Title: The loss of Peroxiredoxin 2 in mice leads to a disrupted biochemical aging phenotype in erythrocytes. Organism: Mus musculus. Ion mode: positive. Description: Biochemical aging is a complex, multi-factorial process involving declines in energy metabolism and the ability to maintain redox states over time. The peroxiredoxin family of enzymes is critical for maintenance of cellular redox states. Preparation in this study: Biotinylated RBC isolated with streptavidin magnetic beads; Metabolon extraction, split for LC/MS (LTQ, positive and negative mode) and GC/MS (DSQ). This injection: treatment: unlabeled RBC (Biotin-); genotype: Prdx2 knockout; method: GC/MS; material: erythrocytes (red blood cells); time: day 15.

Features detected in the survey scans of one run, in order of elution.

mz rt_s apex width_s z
250.2 334 9.0e4 1 -
100.1 334 2.3e5 1 1
206.5 334 2.0e5 2 -
249.1 334 2.0e5 1 -
146.0 334 1.5e5 2 -
59.1 334 1.2e5 1 -
71.1 334 9.1e4 2 -
145.0 334 8.1e4 1 -
231.4 334 7.6e4 1 -
280.8 334 6.9e4 1 -
232.2 334 6.2e4 1 -
216.1 334 1.5e5 2 1
130.9 334 1.4e5 1 -
172.0 334 1.0e5 1 -
132.3 334 6.2e4 2 -
76.1 335 1.5e5 3 -
96.1 335 8.3e4 2 -
78.1 336 6.9e4 1 -
66.1 336 7.1e4 7 -
206.2 337 8.8e4 2 -
198.1 337 2.1e5 1 1
187.9 337 1.2e5 2 -
103.1 338 2.6e5 1 -
132.8 338 1.2e5 2 -
193.0 338 1.2e5 2 -
133.2 338 9.7e4 2 -
242.1 338 8.9e4 1 -
209.1 338 8.6e4 7 -
177.1 338 8.4e4 1 -
120.1 338 8.3e4 3 -
141.1 338 7.9e4 1 -
178.1 338 7.0e4 1 -
174.2 338 2.8e5 1 -
76.1 338 1.8e5 2 -
191.1 338 1.6e5 2 -
99.9 338 1.5e5 1 -
131.1 338 1.4e5 2 -
243.1 338 1.4e5 1 -
221.2 338 1.4e5 2 1
146.1 338 1.2e5 2 -
